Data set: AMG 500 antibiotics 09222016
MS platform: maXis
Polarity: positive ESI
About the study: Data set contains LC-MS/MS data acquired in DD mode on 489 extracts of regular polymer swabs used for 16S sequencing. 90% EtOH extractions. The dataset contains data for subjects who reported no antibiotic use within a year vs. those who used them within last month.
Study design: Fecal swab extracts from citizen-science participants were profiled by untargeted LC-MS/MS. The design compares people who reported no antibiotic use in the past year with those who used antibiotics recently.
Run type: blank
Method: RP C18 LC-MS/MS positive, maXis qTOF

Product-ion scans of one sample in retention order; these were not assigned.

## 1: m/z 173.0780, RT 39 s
very strong, >50%: 173.0768
strong, 20-50%: 150.0132
medium, 5-20%: 84.9571, 102.9479, 109.0978, 131.9290, 143.9626, 146.9563, 149.9383, 150.0729, 167.9506

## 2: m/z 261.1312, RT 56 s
very strong, >50%: 261.1284
medium, 5-20%: 90.0167, 194.9437, 220.9781, 238.8757, 256.9577, 258.9703, 259.1147

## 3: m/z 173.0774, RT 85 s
very strong, >50%: 173.0787
strong, 20-50%: 148.9726, 153.9591, 167.9533
medium, 5-20%: 102.9486, 104.0105, 122.0187, 131.9286, 132.0088, 137.0570, 138.0703, 138.9945, 139.9827, 145.0721, 149.9470, 150.0138, 154.0799, 155.1096, 155.9724

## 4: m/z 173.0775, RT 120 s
very strong, >50%: 173.0786
medium, 5-20%: 102.9688, 113.9431, 115.9612, 122.0209, 125.9568, 130.9668, 131.9667, 132.0045, 149.9390, 150.0161, 150.9764, 165.9684, 168.0228, 169.0151
weak, <5%: 89.0607

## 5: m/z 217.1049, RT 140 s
very strong, >50%: 217.1038
medium, 5-20%: 119.9505, 147.9829, 153.9538, 161.9664, 169.9420, 170.9860, 174.1877, 198.1770, 200.9383, 203.0817, 207.0009
weak, <5%: 200.8866

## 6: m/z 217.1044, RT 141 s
very strong, >50%: 217.1029
medium, 5-20%: 131.0686, 144.9895, 151.9380, 168.9175, 194.9532

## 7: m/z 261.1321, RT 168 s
very strong, >50%: 83.0464, 163.1450, 209.1490, 225.0175, 237.0515, 244.1699, 259.1133

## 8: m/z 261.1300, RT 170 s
very strong, >50%: 261.1271
medium, 5-20%: 111.0785, 133.1014, 197.1510, 224.9416, 231.2558, 259.1154
weak, <5%: 199.1949

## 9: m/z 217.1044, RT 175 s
very strong, >50%: 217.1021
medium, 5-20%: 106.0832, 125.9171, 173.9800, 174.9573

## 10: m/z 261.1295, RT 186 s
very strong, >50%: 261.1299
strong, 20-50%: 254.9577
medium, 5-20%: 149.1333, 163.1497, 236.8829, 244.0920, 259.1156

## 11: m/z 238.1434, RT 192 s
very strong, >50%: 238.1415
strong, 20-50%: 178.1242
medium, 5-20%: 91.0519, 123.0376, 128.9826, 136.1141, 148.0781, 150.1293, 189.9608, 191.1041, 201.9185
weak, <5%: 133.0844, 159.1195, 195.1217

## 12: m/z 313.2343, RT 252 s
very strong, >50%: 313.2315
medium, 5-20%: 158.9036, 197.1509, 225.0394, 310.7910
weak, <5%: 252.9340, 311.2529

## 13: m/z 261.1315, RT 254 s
very strong, >50%: 193.9191, 213.9799, 236.9006, 254.9431

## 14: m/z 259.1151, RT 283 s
very strong, >50%: 259.1158
medium, 5-20%: 84.0873, 136.9556, 229.9281, 235.8967

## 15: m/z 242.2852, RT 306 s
very strong, >50%: 242.2880
medium, 5-20%: 125.1340

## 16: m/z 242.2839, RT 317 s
very strong, >50%: 85.1000
strong, 20-50%: 214.1778

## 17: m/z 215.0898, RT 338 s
very strong, >50%: 215.0890
medium, 5-20%: 102.0927, 121.1012, 197.1585

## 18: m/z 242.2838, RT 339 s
very strong, >50%: 242.2838
medium, 5-20%: 85.0287

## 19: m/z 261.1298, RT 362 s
very strong, >50%: 261.1279
medium, 5-20%: 259.1154

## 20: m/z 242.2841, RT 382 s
very strong, >50%: 242.2820
medium, 5-20%: 85.1044, 115.0541, 117.0683

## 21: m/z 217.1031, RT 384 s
very strong, >50%: 217.1039
medium, 5-20%: 85.0693, 209.1077

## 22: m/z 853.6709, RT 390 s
very strong, >50%: 853.6722
weak, <5%: 87.0442, 99.0815, 121.1023, 175.1295, 199.1712, 283.2620, 284.2676, 306.2798, 311.2933, 312.2932, 339.9339, 359.9502, 597.4414, 648.3239, 807.9960, 809.0146, 826.3295, 849.7217, 850.7124, 851.5422, 851.7162

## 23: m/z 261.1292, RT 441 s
very strong, >50%: 261.1301
medium, 5-20%: 203.8849, 232.1147, 233.9517, 256.0028

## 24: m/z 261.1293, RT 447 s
very strong, >50%: 261.1304
medium, 5-20%: 165.1631, 259.1355

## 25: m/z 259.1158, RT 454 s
very strong, >50%: 259.1143
medium, 5-20%: 176.0851, 230.2521, 257.2715

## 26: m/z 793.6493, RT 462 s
very strong, >50%: 793.6525
medium, 5-20%: 311.2928
weak, <5%: 117.0931, 145.0986, 157.1133, 175.1332, 179.1859, 191.9976, 199.1729, 233.1673, 235.0931, 312.2906, 419.1435, 509.3804, 612.4044, 651.1069, 787.8462, 789.6453, 791.2392, 791.2697, 791.7399, 792.0004

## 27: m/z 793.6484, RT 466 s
very strong, >50%: 793.6530
medium, 5-20%: 311.2911
weak, <5%: 117.0528, 119.0957, 133.0997, 146.1215, 192.1188, 195.1465, 199.1839, 235.0955, 243.1024, 312.3000, 313.3025, 358.8646, 365.1327, 377.1273, 457.2681, 458.3613, 510.3790, 528.3668, 777.3702, 790.7029

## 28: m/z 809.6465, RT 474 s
very strong, >50%: 809.6495
weak, <5%: 83.0836, 86.0968, 101.0579, 117.0938, 135.1125, 166.1335, 233.1711, 253.2560, 263.1584, 283.2692, 311.2910, 312.2911, 369.3283, 385.1047, 453.3398, 525.0390, 525.3913, 679.3328, 696.7228, 790.2747, 806.6930

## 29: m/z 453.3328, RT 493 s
very strong, >50%: 187.0362
strong, 20-50%: 98.9833
medium, 5-20%: 175.1162, 186.1272, 227.0791, 231.2192, 254.1994, 259.0648, 273.2611, 295.2976, 313.2723, 319.3023, 393.2170, 410.7516, 423.1672, 436.4197, 437.4047, 450.3315
weak, <5%: 409.3973

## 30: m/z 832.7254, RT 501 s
very strong, >50%: 311.2944, 832.7241
medium, 5-20%: 87.0434, 117.0925, 175.1330, 283.2623, 312.2957
weak, <5%: 108.0874, 146.1130, 151.0829, 155.0872, 159.1393, 204.1413, 233.1689, 244.0859, 282.7303, 285.1107, 308.2983, 322.2299, 389.7607, 828.6183, 829.7015

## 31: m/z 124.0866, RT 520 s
very strong, >50%: 124.0858
medium, 5-20%: 83.0597

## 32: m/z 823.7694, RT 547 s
very strong, >50%: 823.7694
medium, 5-20%: 821.7858
weak, <5%: 81.0798, 87.0565, 117.1038, 184.1782, 261.2025, 297.1454, 297.3151, 306.3094, 311.3398, 312.3325, 325.3456, 411.3810, 553.4787, 712.1168, 809.0543, 818.8285, 819.7989, 819.8431, 820.8236, 821.6917

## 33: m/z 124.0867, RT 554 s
very strong, >50%: 124.0871
strong, 20-50%: 123.0939

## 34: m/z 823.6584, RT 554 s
very strong, >50%: 823.6614
medium, 5-20%: 821.6843
weak, <5%: 80.0531, 118.0887, 206.1327, 211.1172, 274.9876, 297.2780, 298.2774, 299.0756, 311.2904, 312.3034, 325.3232, 426.1003, 458.4230, 539.3920, 780.3481, 819.7109, 820.5408, 820.7322, 821.5928, 821.7585

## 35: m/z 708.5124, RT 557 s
very strong, >50%: 495.2653, 663.4551
strong, 20-50%: 327.0754, 383.1407, 439.2038, 551.3270, 664.4503
medium, 5-20%: 251.0450, 328.0743, 440.2085, 496.2718, 552.3347, 607.3843, 608.3939, 708.5026
weak, <5%: 161.1354, 233.0324, 364.1764, 384.1383, 497.2723, 665.4674, 705.4471

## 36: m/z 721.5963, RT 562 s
very strong, >50%: 721.5975
weak, <5%: 156.0905, 269.2419, 283.2700, 285.2689, 298.2799, 311.3024, 325.2971, 327.0736, 383.1391, 437.3285, 439.2012, 440.2087, 495.2688, 496.2774, 571.2429, 641.4436, 663.4537, 717.0383, 717.2832, 717.6230, 718.6198

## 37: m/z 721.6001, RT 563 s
very strong, >50%: 721.5991
medium, 5-20%: 312.3000
weak, <5%: 193.1593, 218.1918, 251.0495, 284.2603, 308.2551, 311.2959, 395.3711, 398.4031, 465.3358, 486.3930, 495.2710, 496.2775, 570.5323, 607.3835, 608.3839, 632.6708, 663.4557, 664.4656, 704.6588, 719.6345

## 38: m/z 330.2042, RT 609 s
very strong, >50%: 124.0861, 207.1263
strong, 20-50%: 83.0593, 165.1088, 230.1422
medium, 5-20%: 135.8631, 149.1372, 166.0966, 173.0715, 190.0928, 204.0013, 206.8313, 207.0894, 207.1952, 208.1290, 267.8360, 276.8657, 283.1606, 306.8693, 313.1696, 330.2007
weak, <5%: 125.0722

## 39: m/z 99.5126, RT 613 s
very strong, >50%: 97.0108
strong, 20-50%: 99.5131
medium, 5-20%: 87.0046, 88.0037

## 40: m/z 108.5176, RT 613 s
very strong, >50%: 97.0093, 106.0148
strong, 20-50%: 87.0061, 98.0110
medium, 5-20%: 85.0066, 88.9996, 94.0137
weak, <5%: 105.8737

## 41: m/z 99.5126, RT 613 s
very strong, >50%: 97.0105
strong, 20-50%: 87.0060, 88.0042, 96.0091
medium, 5-20%: 74.9349

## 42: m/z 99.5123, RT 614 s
very strong, >50%: 97.0091
strong, 20-50%: 87.0033, 96.0085, 98.0074
medium, 5-20%: 88.0024, 89.0029
weak, <5%: 76.9298, 90.9443

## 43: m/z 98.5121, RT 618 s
very strong, >50%: 96.0098
strong, 20-50%: 87.0044
medium, 5-20%: 87.0713, 90.9469, 95.0124, 97.0084

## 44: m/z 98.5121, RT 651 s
very strong, >50%: 87.0045, 96.0083
medium, 5-20%: 77.0014, 90.9460
weak, <5%: 87.9043

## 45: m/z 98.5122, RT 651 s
very strong, >50%: 87.0033, 96.0094
strong, 20-50%: 95.0114
medium, 5-20%: 77.9985, 90.9457, 96.0492

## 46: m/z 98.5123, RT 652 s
very strong, >50%: 87.0041, 96.0111
medium, 5-20%: 86.0067, 95.0101, 95.9865, 96.1223

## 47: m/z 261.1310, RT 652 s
very strong, >50%: 188.9643, 237.9447, 255.9240
strong, 20-50%: 113.0519, 146.9032, 150.9691, 160.9078, 186.9339, 195.8872, 214.9286, 259.1203

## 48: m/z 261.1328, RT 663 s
very strong, >50%: 261.1294
medium, 5-20%: 102.9676, 107.0835, 131.9830, 142.9530, 172.9511, 187.8683, 187.9364, 192.8788, 196.9225, 204.9448, 214.9462, 234.8837, 239.8470, 243.0100, 249.9121, 253.0297, 254.8804, 259.1157

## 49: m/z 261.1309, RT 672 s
very strong, >50%: 261.1310
medium, 5-20%: 81.0682, 160.0847, 171.1158, 192.9057, 214.8902, 237.9480, 240.9104
weak, <5%: 237.1062, 237.1985

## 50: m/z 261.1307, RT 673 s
very strong, >50%: 261.1313
medium, 5-20%: 74.9389, 102.9688, 138.9859, 159.9704, 164.9124, 165.9915, 181.0098, 197.8865, 197.9182, 199.1650, 200.2539, 214.8864, 218.8642, 228.7656, 254.8580, 257.8332, 259.1182

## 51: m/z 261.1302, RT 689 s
very strong, >50%: 261.1269
medium, 5-20%: 209.8909, 210.9009, 236.8781, 244.9315, 259.1153
weak, <5%: 244.1671

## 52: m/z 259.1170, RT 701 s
very strong, >50%: 259.1172
medium, 5-20%: 206.1858, 230.2391, 240.2646, 240.2852
weak, <5%: 132.9425

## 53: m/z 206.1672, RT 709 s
very strong, >50%: 191.1433
medium, 5-20%: 89.0591, 192.1492

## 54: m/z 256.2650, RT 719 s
very strong, >50%: 256.2668
medium, 5-20%: 81.9340, 85.1012, 102.0896, 114.0998, 119.0510, 234.2138, 239.1478

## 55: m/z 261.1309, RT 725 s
very strong, >50%: 261.1317
medium, 5-20%: 142.0892, 190.8762, 259.1211

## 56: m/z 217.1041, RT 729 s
very strong, >50%: 217.1061
strong, 20-50%: 216.0916, 216.2605
medium, 5-20%: 216.7564

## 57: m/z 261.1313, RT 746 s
very strong, >50%: 261.1304
medium, 5-20%: 84.0797, 179.1464, 207.1520, 209.8850, 249.9086

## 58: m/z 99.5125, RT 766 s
very strong, >50%: 87.0046, 96.0098, 97.0093
medium, 5-20%: 74.9368, 88.0060, 98.0057
weak, <5%: 87.0579, 97.1073

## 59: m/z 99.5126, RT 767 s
very strong, >50%: 87.0049
strong, 20-50%: 89.0022, 96.0111, 97.0089
medium, 5-20%: 88.0044, 95.8798

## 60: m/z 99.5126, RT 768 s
very strong, >50%: 97.0103
strong, 20-50%: 87.0057, 88.0057, 96.0085
medium, 5-20%: 74.9376, 76.9319, 77.9995, 78.9995, 89.0024, 89.9517, 90.9455, 98.0114
